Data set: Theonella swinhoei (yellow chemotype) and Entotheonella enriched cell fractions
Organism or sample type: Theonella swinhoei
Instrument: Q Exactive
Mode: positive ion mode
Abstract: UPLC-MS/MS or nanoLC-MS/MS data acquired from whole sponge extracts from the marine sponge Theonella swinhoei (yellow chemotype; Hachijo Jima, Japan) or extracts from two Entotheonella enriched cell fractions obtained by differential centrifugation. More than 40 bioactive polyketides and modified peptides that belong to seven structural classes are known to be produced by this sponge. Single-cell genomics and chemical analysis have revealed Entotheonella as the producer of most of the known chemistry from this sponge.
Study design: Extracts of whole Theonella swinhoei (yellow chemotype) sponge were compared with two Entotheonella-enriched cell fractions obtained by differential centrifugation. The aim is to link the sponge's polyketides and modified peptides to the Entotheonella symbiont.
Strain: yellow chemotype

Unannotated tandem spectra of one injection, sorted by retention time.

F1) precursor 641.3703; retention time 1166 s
#peak_mz	Int.
141.034	2
156.055	2
183.082	14
184.089	3
317.154	7
319.167	100
320.171	32
321.174	4
367.134	7
368.141	12
369.144	4
465.243	3
480.267	6
481.273	4
529.242	5
530.246	2

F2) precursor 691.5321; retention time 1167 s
#peak_mz	Int.
74.097	100
101.041	3
134.073	4
135.081	13
157.067	3
236.150	5
239.107	63
240.110	10
245.078	4
281.153	8
295.170	10
296.174	3
357.203	7
379.263	7
452.303	4
453.300	17
454.303	5
691.531	48

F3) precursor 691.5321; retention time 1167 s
#peak_mz	Int.
57.071	3
74.097	100
75.101	4
134.073	4
135.081	13
211.112	3
236.149	5
239.107	61
240.110	11
281.154	7
295.170	9
296.175	3
357.203	5
379.263	5
452.303	3
453.300	14
454.303	4
691.530	39

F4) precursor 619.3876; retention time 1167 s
#peak_mz	Int.
57.071	6
95.050	4
133.065	6
134.073	7
135.081	18
151.076	3
179.107	4
211.112	6
239.107	100
240.110	20
241.116	3
267.174	3
281.154	15
282.157	3
295.169	8
296.174	3

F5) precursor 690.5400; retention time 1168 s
#peak_mz	Int.
57.071	3
74.097	100
101.041	5
134.073	4
135.081	14
157.067	4
211.112	3
236.149	5
239.107	68
281.153	9
295.169	12
357.205	3
379.263	11
435.289	3
452.303	6
453.300	25
454.302	6
690.534	18

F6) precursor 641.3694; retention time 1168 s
#peak_mz	Int.
141.034	2
156.055	2
183.082	13
184.089	3
317.155	7
319.167	100
320.171	28
321.174	4
367.134	7
368.141	13
369.145	4
465.243	4
480.267	7
481.272	3
529.242	5

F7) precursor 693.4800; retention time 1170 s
#peak_mz	Int.
57.071	2
74.097	100
75.101	5
133.065	3
134.073	5
135.081	14
179.107	3
211.112	3
236.149	2
239.107	61
240.110	12
281.153	8
295.169	8
296.174	3
379.263	3
453.300	6
454.302	2
691.530	17

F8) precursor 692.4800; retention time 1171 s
#peak_mz	Int.
134.073	6
135.081	24
179.107	4
211.112	3
239.107	100
240.110	18
241.123	4
267.174	3
279.177	6
281.153	10
295.169	26
296.175	11
379.263	13
435.289	4
452.303	4
453.300	21
454.303	6
690.533	26

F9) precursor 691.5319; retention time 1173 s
#peak_mz	Int.
57.071	3
74.097	100
75.100	5
133.065	2
134.073	4
135.081	14
179.107	2
211.112	3
239.107	63
240.110	12
281.154	7
295.169	8
296.175	4
379.262	2
453.300	5
691.530	12

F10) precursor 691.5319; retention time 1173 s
#peak_mz	Int.
57.071	3
74.097	100
75.100	3
133.065	3
134.073	4
135.081	14
179.107	3
211.112	2
239.107	65
240.110	9
281.154	8
295.169	10
296.175	4
379.262	4
453.300	9
454.302	2
691.529	26

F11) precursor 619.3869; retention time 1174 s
#peak_mz	Int.
57.071	5
95.050	4
133.065	6
134.073	8
135.081	17
151.076	3
179.107	4
200.120	2
211.112	6
239.107	100
240.110	19
241.120	2
267.174	2
281.154	16
282.157	3
295.169	8
296.174	3

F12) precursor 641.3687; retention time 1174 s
#peak_mz	Int.
141.035	2
156.055	2
183.082	13
184.088	3
317.155	8
318.158	2
319.167	100
320.171	32
321.174	5
367.134	7
368.141	13
369.145	4
465.244	3
480.267	6
481.272	4
529.242	5
530.244	3
